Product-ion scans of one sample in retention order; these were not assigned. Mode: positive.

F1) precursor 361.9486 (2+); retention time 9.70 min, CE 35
strong (>30%): 215.087 256.020 315.308 318.710 320.076 325.436 329.592 339.263 341.636 343.040 347.124 393.876 415.011
medium (5-30%): 239.962 244.733 259.205 286.754 304.268 317.068 332.891 344.233 351.353

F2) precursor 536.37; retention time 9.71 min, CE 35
strong (>30%): 435.124 470.703 491.297 510.467 513.429 517.754 522.173
medium (5-30%): 270.085 414.780 458.706 459.965 463.914 475.031 506.744 515.614 518.443 523.239

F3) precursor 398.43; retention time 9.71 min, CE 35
strong (>30%): 352.904
medium (5-30%): 370.901
weak (<5%): 347.676 380.861

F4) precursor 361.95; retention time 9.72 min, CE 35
strong (>30%): 215.057 315.014 315.985 334.824 338.107 339.064

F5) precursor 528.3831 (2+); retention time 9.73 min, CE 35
strong (>30%): 482.920 500.650 505.797
medium (5-30%): 214.979 391.522 414.961 425.345 455.262 458.772 478.834 487.152 492.870 497.643 510.454 514.175 518.851 546.995 574.804 583.750 594.837 612.634
weak (<5%): 664.458

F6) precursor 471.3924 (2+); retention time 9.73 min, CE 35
strong (>30%): 426.976 442.873 459.125 460.035
medium (5-30%): 214.958 271.068 315.897 340.926 341.957 355.116 357.176 396.965 400.821 414.879 425.163 450.975 451.631 461.003 461.949 483.277 556.775 702.992

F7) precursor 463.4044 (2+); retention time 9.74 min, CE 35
strong (>30%): 348.886
medium (5-30%): 346.900 348.222 350.005 366.542
weak (<5%): 328.910 332.935 334.086 365.822 443.992 557.260

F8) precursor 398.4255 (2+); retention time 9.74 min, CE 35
strong (>30%): 353.071 370.866
medium (5-30%): 357.068 370.239 430.515 436.200 470.883
weak (<5%): 241.104 263.222 323.607 389.130

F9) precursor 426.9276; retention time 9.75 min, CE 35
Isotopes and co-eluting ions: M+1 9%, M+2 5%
strong (>30%): 312.964 412.273 415.058
medium (5-30%): 198.811 297.255 313.905 330.692 381.382 397.980 398.950 406.068
weak (<5%): 295.198 415.794

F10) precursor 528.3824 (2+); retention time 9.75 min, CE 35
strong (>30%): 482.971
medium (5-30%): 288.019 396.873 399.130 414.969 443.195 445.165 481.810 499.702 500.611 519.053 519.902
weak (<5%): 345.061 381.390 460.826 469.326 510.798 512.746 534.878 590.036 978.529

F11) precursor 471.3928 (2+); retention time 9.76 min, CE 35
strong (>30%): 442.809 444.213 450.990 455.812 737.283
medium (5-30%): 272.417 340.923 341.669 355.795 356.700 373.278 374.870 403.058 408.306 425.142 434.334 452.044 459.359 460.777 476.052 483.182 573.967

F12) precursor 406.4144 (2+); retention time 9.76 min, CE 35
strong (>30%): 351.267 354.159 357.611 361.076 391.838 400.753 411.912 482.591 572.948
medium (5-30%): 155.574 239.685 345.176 346.297 362.109 370.369 393.626 394.227 419.139 443.204 458.928 535.484 536.227

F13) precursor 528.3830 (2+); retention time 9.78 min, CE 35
strong (>30%): 398.913 399.619 462.609 482.291 482.931 486.896 500.045 500.958 504.871 729.643
medium (5-30%): 260.385 463.660 514.288 515.620 516.307 520.256 531.905 590.060 596.443 649.320 670.616 966.946

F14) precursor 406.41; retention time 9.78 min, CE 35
strong (>30%): 239.768 290.981 357.438 360.038 361.103 385.798 388.250 391.021 394.788 395.478 400.418
medium (5-30%): 155.859 259.310 262.996 290.035 340.951 344.850 352.813 364.841 379.038 386.653 401.376

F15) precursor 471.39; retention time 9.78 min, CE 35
strong (>30%): 425.238 442.936 451.050 453.006 459.044
medium (5-30%): 223.013 248.153 287.067 341.149 344.875 358.924 368.830 427.011 441.331 444.882 448.774 459.716 463.787
weak (<5%): 357.112 451.891 460.883

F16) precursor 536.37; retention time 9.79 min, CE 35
strong (>30%): 421.314 425.987 427.659 459.792 463.143 475.076 476.177 482.383 491.160 493.227 508.573 518.097 527.858
medium (5-30%): 407.252 430.876 446.343 451.795 454.465 485.745 509.556 515.745 533.227

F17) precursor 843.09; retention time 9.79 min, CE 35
strong (>30%): 592.813 708.041 713.301 790.684
medium (5-30%): 321.243 374.915 459.025 474.884 604.978 706.630 718.993 720.276 722.957 730.964 732.615 734.554 775.051 814.616 816.741 818.951 832.908 833.788

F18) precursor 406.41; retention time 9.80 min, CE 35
strong (>30%): 386.014 391.818 399.995 400.731
medium (5-30%): 240.035 278.306 293.173 331.154 389.124
weak (<5%): 156.122 256.044

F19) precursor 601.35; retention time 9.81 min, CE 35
strong (>30%): 474.898 554.948
medium (5-30%): 458.880 460.103 470.732 471.974 478.658 481.286 528.837 556.097 574.846 579.376 582.793 586.670 589.092 589.969 590.640 591.673 592.695
weak (<5%): 231.062 443.971

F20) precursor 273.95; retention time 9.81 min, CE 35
strong (>30%): 214.890
medium (5-30%): 269.058 269.752
weak (<5%): 228.105

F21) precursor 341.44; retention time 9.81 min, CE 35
strong (>30%): 225.140 228.229 264.915 288.713 295.120 305.011 314.838 316.878
medium (5-30%): 160.910 270.762 277.099 286.889 323.173 331.003

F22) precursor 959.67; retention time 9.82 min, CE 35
strong (>30%): 575.043 695.707 808.625 873.261 944.054

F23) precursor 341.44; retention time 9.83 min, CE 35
strong (>30%): 295.203 300.905 304.939
medium (5-30%): 226.117 257.061 297.094 313.267 316.696 332.671 333.685

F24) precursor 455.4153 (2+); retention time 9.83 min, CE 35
strong (>30%): 392.899 395.026 428.647 430.612 437.078 445.729
medium (5-30%): 240.020 325.123 341.086 382.261 402.213 409.033 417.212 420.834 425.038 431.828 449.446 459.496 534.382 590.708 604.814 605.699

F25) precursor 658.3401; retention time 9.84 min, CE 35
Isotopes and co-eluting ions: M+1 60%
strong (>30%): 542.906 613.111 628.153
medium (5-30%): 334.950 335.696 351.352 460.902 478.912 528.703 592.809 596.887 625.763 635.153 636.473 637.145 641.753 646.293
weak (<5%): 589.119 598.870

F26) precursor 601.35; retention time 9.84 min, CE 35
strong (>30%): 474.888 547.856 556.190 595.132
medium (5-30%): 345.109 413.805 483.155 511.088 554.820 588.873 593.083

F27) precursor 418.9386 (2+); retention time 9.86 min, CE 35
strong (>30%): 304.913 372.981 400.891 402.902 408.425 409.567 479.087 494.230 571.622
medium (5-30%): 288.292 302.959 306.384 356.649 360.301 370.386 389.658 390.778 397.826 406.936 458.832 514.350 573.092

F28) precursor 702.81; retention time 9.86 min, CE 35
strong (>30%): 588.816
medium (5-30%): 572.923
weak (<5%): 458.926

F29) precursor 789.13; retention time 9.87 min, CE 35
strong (>30%): 605.203 690.929 742.963
medium (5-30%): 523.415 591.034 656.335 674.056 715.047 721.116 744.798 762.167

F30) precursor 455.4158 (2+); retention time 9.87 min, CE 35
strong (>30%): 323.328 351.057 376.755 400.851 404.823 424.689 425.327 426.080 426.730 445.890 446.874 449.164 540.790 554.064 555.085 558.962 562.993
medium (5-30%): 362.185 398.965 417.176 437.016 448.278

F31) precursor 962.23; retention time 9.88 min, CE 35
strong (>30%): 848.734
medium (5-30%): 832.637 848.037 916.108 959.410
weak (<5%): 936.483

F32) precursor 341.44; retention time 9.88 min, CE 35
strong (>30%): 295.109 297.038 326.145 328.940
medium (5-30%): 226.978 296.039 298.717 309.713 310.893 312.928 323.338 327.045 335.661
weak (<5%): 168.938 267.022 268.081 280.961 311.736

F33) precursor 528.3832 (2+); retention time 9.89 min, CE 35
strong (>30%): 482.969 500.584
medium (5-30%): 399.098 415.027 424.339 452.477 455.074 468.847 469.601 477.879 497.544 545.073 572.900
weak (<5%): 217.685 401.039 437.179 456.310 472.517 496.925 498.827 507.962 738.599

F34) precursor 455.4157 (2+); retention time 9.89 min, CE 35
strong (>30%): 373.110 429.304 434.715 438.849 531.821 533.991 847.859
medium (5-30%): 186.882 382.020 387.858 409.110 413.953 419.264 427.123 432.380 437.017 438.116 446.069 592.674 635.658 691.233 906.282

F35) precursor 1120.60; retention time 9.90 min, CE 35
strong (>30%): 478.975 890.033 990.392
medium (5-30%): 692.204

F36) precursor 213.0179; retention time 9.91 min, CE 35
strong (>30%): 166.807

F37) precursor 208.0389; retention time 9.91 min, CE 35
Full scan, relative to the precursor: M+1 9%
strong (>30%): 166.895 187.569
medium (5-30%): 152.408 178.001

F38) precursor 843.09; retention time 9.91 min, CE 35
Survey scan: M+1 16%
strong (>30%): 445.011 459.079 557.073 589.191 591.275 604.950 605.662 700.562 702.796 718.681 722.898 727.939 729.161 734.654 815.056
medium (5-30%): 460.776 592.113 704.641 705.962 713.548 812.684 830.950

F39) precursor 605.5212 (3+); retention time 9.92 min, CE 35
strong (>30%): 474.881
medium (5-30%): 475.867

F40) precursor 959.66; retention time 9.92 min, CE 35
strong (>30%): 428.150 572.969 615.583 720.001 800.433 893.108 936.484 944.420
medium (5-30%): 498.954 702.527 705.773 760.315 804.854 945.269 949.699 954.188

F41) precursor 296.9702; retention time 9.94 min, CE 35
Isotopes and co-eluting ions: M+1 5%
strong (>30%): 282.019
medium (5-30%): 259.848 280.931
weak (<5%): 250.920 270.816 286.330

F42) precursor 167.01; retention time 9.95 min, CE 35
strong (>30%): 125.892
weak (<5%): 146.314

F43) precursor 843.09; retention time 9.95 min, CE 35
strong (>30%): 767.476 820.951
medium (5-30%): 348.350 517.849 574.943 589.985 706.789 728.801 734.472 736.839 768.633 796.720 799.081 819.995
weak (<5%): 726.560

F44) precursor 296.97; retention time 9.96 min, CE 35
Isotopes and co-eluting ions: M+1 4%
strong (>30%): 281.984
medium (5-30%): 182.896 251.125 255.804 276.005 278.973 283.742 288.332 291.250
weak (<5%): 239.170 249.101 253.034

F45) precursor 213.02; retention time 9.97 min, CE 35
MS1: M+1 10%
strong (>30%): 166.965 183.205 191.891 194.955
medium (5-30%): 149.036 169.006 171.092 171.945 185.171

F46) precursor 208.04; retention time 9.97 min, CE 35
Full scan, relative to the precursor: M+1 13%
strong (>30%): 93.903 164.265 167.193 182.974 185.602 194.585 199.559

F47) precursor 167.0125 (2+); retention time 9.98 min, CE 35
strong (>30%): 125.817
weak (<5%): 146.311

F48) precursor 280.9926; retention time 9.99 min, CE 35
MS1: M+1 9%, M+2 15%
strong (>30%): 239.763
medium (5-30%): 235.269 252.948 260.152 263.068 275.215
weak (<5%): 221.005 233.075 256.762

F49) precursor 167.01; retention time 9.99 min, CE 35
strong (>30%): 125.914
weak (<5%): 146.291

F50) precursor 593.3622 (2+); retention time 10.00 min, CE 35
strong (>30%): 478.827
medium (5-30%): 458.891 462.834 476.971 479.908
weak (<5%): 463.957

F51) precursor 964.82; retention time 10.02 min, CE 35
strong (>30%): 834.741 848.614 850.658
medium (5-30%): 588.923 590.826 688.969 702.833 704.866 734.742 801.664 805.714 833.883 878.762 926.786 949.528 950.792
weak (<5%): 475.011 576.644 864.958

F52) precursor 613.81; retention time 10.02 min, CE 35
strong (>30%): 482.894 483.964 541.052 582.370 590.309 598.066
medium (5-30%): 214.850 460.047 474.677 478.816 484.932 530.595 558.687 567.681 568.332 569.633 583.295 585.027 586.940 599.443 600.091 604.928

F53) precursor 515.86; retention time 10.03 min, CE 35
strong (>30%): 401.033 403.282 443.032 464.266 469.392 484.718 505.718
medium (5-30%): 271.118 384.855 385.957 417.852 450.045 453.038 459.028 488.426 491.776 494.703 497.447 500.182 501.188 506.582 507.521

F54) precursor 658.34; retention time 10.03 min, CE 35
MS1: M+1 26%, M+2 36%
strong (>30%): 597.673 612.342 635.358 636.655 642.720 648.098
medium (5-30%): 351.369 357.128 475.024 527.111 528.237 528.866 542.960 543.864 561.812 571.106 572.911 583.871 588.937 590.858 622.621 644.031

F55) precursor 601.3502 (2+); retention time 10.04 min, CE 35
strong (>30%): 474.987 486.994 520.189 535.287 547.529 555.001 555.910 567.478 571.036 578.464 585.448 586.147 588.921 605.050 663.962
medium (5-30%): 470.932 482.920 501.462 557.726 569.937 671.823 719.087

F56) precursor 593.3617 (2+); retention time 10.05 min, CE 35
strong (>30%): 462.854 478.862
medium (5-30%): 463.836 477.021 478.173 479.932 495.613 508.337 547.001 569.974 574.966
weak (<5%): 460.296 474.846 482.919 533.391 570.691 571.375 582.522 723.163

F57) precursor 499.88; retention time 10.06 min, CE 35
strong (>30%): 376.966 391.737 476.527 481.965 490.697 491.394
medium (5-30%): 319.273 338.257 370.083 371.148 392.343 400.850 405.033 427.022 449.369 454.324 463.521 469.861 472.927 474.876 484.811 488.135

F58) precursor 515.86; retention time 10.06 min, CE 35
strong (>30%): 485.467 492.042 494.839 498.337 506.576
medium (5-30%): 342.243 360.161 385.038 386.120 425.185 429.065 445.523 449.203 458.869 461.817 469.130 470.046 474.857 487.058 500.437 501.069 504.270

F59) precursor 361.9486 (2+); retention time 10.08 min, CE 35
strong (>30%): 214.778 288.964 312.491 314.997 322.766 330.050 331.309 340.653 343.275 345.181 350.043 351.939 352.934 357.039 433.993 442.717 508.855
medium (5-30%): 126.647 283.167 320.881 379.091 469.046

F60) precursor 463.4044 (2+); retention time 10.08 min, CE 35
strong (>30%): 348.933
medium (5-30%): 328.907 332.877 346.842 350.033 366.352 387.089 390.735 408.791 417.032 418.414 430.310 439.974 440.721 444.926 447.682 451.673 453.541 457.146 643.617
weak (<5%): 348.087 403.647

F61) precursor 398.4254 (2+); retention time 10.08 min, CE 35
strong (>30%): 352.233 352.966 370.921 371.858 378.051 387.086 388.868
medium (5-30%): 267.165 269.240 278.412 317.129 339.242 343.059 344.590 369.625 373.224 374.573 376.335 383.630 385.884 475.896 510.050

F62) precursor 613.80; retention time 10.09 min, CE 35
strong (>30%): 471.931 567.220 601.263
medium (5-30%): 272.196 367.203 396.456 532.504 552.598 568.033 595.479 605.080
weak (<5%): 560.750

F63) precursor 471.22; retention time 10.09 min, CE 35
strong (>30%): 225.178 435.339 453.244
medium (5-30%): 255.216
weak (<5%): 147.112 309.266

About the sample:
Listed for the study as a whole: food metagenome, blank sample
Instrument: LTQ-FT (Thermo Fisher Scientific)
Sample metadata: food: Lactic acid bacteria beverages; organism: food metagenome
Title: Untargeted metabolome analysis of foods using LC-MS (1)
